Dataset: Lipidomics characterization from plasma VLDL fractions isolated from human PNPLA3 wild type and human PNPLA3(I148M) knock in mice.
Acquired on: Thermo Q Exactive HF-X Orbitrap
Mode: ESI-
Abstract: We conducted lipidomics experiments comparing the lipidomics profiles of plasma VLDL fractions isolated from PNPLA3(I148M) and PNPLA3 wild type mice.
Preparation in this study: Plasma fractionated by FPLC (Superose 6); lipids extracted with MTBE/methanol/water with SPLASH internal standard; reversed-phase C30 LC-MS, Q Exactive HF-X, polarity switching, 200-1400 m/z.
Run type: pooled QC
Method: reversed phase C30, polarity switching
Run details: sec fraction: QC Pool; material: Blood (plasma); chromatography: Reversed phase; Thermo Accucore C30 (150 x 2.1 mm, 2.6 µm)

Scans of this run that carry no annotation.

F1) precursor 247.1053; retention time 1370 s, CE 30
strong (>30%): 223.961 201.099 113.035
medium (5-30%): 112.984 87.055 59.049
weak (<5%): 238.766 219.966 181.807 152.864 115.873 103.039 102.126 93.017 69.081 64.010 57.033

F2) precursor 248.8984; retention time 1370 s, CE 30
strong (>30%): 154.973 112.984
medium (5-30%): 248.902 68.994

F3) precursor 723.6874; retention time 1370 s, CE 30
strong (>30%): 723.687 93.017
medium (5-30%): 632.247 590.656 576.006 408.981 166.155 116.141 91.021 81.915 59.013 58.977

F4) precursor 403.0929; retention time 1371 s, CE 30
strong (>30%): 158.975 115.920 100.932
medium (5-30%): 154.932 127.037 112.984
weak (<5%): 237.905 198.922 169.890 149.081 119.840 97.114

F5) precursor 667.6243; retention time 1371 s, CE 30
strong (>30%): 667.623 93.017
medium (5-30%): 91.021 73.010
weak (<5%): 220.843 151.810

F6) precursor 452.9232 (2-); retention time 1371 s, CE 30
strong (>30%): 112.984
medium (5-30%): 301.528 248.960 180.973 154.973
weak (<5%): 823.252 730.503 611.398 549.250 434.561 220.433 175.148 104.223 74.500 73.778 73.237 71.112 69.460 68.994 68.416 68.394 68.178

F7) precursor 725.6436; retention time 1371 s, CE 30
strong (>30%): 521.760 458.461 351.986 306.666 166.903 137.099 124.100 95.013 94.983 93.017

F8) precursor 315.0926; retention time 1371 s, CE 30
strong (>30%): 112.984
medium (5-30%): 68.994
weak (<5%): 201.099 154.973

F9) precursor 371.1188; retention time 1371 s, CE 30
strong (>30%): 112.984
medium (5-30%): 221.064 221.050 126.904 68.994
weak (<5%): 315.179 310.044 289.786 272.954 268.276 248.297 234.970 230.065 217.979 168.200 91.094 82.103 77.935 67.983 61.987 56.973

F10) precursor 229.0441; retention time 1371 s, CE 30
strong (>30%): 112.985
medium (5-30%): 115.050 113.035 68.994
weak (<5%): 201.099 196.916 87.055

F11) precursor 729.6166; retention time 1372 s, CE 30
strong (>30%): 553.701 321.849 272.233 258.853 251.241 168.084 88.025 74.028 65.920

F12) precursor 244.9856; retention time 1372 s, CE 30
strong (>30%): 180.989
medium (5-30%): 118.923
weak (<5%): 244.986 223.817 217.120 112.984

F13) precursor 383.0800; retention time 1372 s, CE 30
strong (>30%): 112.984
medium (5-30%): 222.237 68.994
weak (<5%): 350.266 171.085 104.896 90.126 59.013

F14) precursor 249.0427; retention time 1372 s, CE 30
strong (>30%): 154.973 112.984

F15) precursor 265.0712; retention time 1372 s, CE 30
strong (>30%): 112.984
medium (5-30%): 256.813 229.094 175.815 170.947 132.879 129.012 93.976 88.089 78.099 68.995 63.052 61.987

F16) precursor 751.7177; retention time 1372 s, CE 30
strong (>30%): 751.717 93.017
medium (5-30%): 515.955 431.493 325.049 218.025 208.948 184.122 155.900 134.964 91.113 73.028 63.900 61.959 59.080 58.977 57.071

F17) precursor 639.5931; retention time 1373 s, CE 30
strong (>30%): 639.592 93.017
medium (5-30%): 619.588 224.106
weak (<5%): 157.948 149.842 106.073 95.053 91.021 71.066

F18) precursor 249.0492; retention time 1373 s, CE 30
strong (>30%): 154.973 112.984

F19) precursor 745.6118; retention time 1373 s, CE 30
strong (>30%): 699.610 649.227 499.153 479.316 422.747 410.928 79.085 69.008 68.879

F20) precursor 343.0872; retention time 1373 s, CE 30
strong (>30%): 112.984
medium (5-30%): 68.995
weak (<5%): 315.254 252.226 124.980 113.034 66.922 65.898

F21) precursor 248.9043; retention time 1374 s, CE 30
strong (>30%): 154.973 112.984
medium (5-30%): 220.936

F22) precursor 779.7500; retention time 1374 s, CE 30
strong (>30%): 779.750 93.017
medium (5-30%): 480.285 259.074 158.157 78.918

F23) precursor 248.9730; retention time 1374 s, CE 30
strong (>30%): 248.973
weak (<5%): 154.973 112.984

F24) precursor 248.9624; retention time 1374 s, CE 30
strong (>30%): 154.973 112.985

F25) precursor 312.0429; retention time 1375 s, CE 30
strong (>30%): 112.984
medium (5-30%): 68.994
weak (<5%): 250.983 223.740

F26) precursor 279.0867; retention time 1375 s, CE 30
strong (>30%): 243.110 215.115 128.009
medium (5-30%): 266.026 243.938 187.119 165.078 147.873 118.992 115.050 113.034 112.985 64.087 61.987
weak (<5%): 60.977

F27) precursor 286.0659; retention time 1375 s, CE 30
strong (>30%): 112.984
medium (5-30%): 106.985 68.994
weak (<5%): 224.863 217.980 183.913

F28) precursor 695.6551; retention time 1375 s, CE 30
strong (>30%): 695.655 93.017
medium (5-30%): 675.650 91.021
weak (<5%): 677.921 344.424 160.802 103.111 101.860 75.945 63.059 56.942 55.912

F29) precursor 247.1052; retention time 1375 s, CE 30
strong (>30%): 223.961 201.099 113.034
medium (5-30%): 112.984 103.039 87.055 59.049 57.033
weak (<5%): 203.924 189.942 131.034 93.017 91.087 90.127 78.000 61.951 59.047

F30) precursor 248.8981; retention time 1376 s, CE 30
strong (>30%): 154.973 112.984
